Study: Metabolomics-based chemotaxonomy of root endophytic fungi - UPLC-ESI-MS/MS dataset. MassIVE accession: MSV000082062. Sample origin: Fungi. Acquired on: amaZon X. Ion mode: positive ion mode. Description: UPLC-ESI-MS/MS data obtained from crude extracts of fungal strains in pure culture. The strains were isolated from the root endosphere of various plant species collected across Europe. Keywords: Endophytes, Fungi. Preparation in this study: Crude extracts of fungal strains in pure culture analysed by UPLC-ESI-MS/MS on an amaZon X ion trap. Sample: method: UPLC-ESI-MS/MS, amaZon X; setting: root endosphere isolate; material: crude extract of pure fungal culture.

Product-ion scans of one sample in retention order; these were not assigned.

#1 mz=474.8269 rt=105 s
457.9565 100, 456.9395 40, 446.2054 35, 454.9284 34, 385.0604 32, 419.1032 30, 455.9767 29, 430.0124 27, 429.1269 27, 428.1236 26

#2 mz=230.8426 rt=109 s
175.0618 100, 213.0376 78, 210.9497 31, 212.1045 29, 157.0604 29, 196.9621 18, 211.2159 17, 215.0697 17, 185.1382 16, 181.1253 15

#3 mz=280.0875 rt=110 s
180.0681 100, 153.0383 16, 248.0347 10, 182.1206 9, 249.0906 8, 263.0914 6, 148.0293 6, 149.0223 5, 261.0787 5, 261.9064 5

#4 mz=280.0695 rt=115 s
180.0403 100, 248.0773 12, 182.0408 12, 153.0758 12, 263.0233 9, 150.0404 8, 252.0499 7, 245.0360 7, 261.9373 7, 149.0637 6

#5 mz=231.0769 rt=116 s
213.1101 100, 175.0440 67, 171.0731 44, 211.0532 39, 197.9928 29, 172.2128 21, 215.0092 21, 189.0817 19, 185.1346 19, 161.9843 16

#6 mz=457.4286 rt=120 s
424.9292 100, 429.1017 77, 426.9433 46, 425.9712 33, 430.0638 32, 261.9774 21, 438.0959 17, 441.1229 13, 413.0771 13, 440.0540 12

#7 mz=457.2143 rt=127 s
424.9477 100, 429.0736 75, 414.9063 66, 430.0654 35, 427.0009 26, 438.8936 23, 400.9850 20, 177.0053 20, 412.0265 19, 262.0560 16

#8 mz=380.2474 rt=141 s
362.9950 100, 317.0204 34, 362.0604 28, 291.0302 24, 363.9833 14, 345.0189 9, 334.0215 7, 273.0412 6, 318.0726 5, 335.0686 4

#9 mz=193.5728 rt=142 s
163.0081 100, 165.0797 53, 180.9709 27, 177.1155 15, 145.8966 9, 148.9456 9, 176.0848 7, 103.9894 5, 143.1106 3

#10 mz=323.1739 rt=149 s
278.0120 100, 305.9920 88, 307.0480 21, 305.0319 18, 279.0981 15, 305.6766 13, 250.0135 11, 306.3257 11, 178.0543 8, 219.9967 6

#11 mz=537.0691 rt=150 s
518.9689 100, 517.9952 73, 492.9384 73, 519.8877 60, 504.0744 58, 494.0145 57, 520.9774 57, 407.0477 53, 491.9048 53, 474.9704 50

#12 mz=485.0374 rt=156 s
468.0508 100, 457.0150 81, 455.9785 65, 439.0255 60, 469.0056 54, 454.0966 49, 467.0506 48, 440.0148 44, 466.0540 43, 438.0637 40
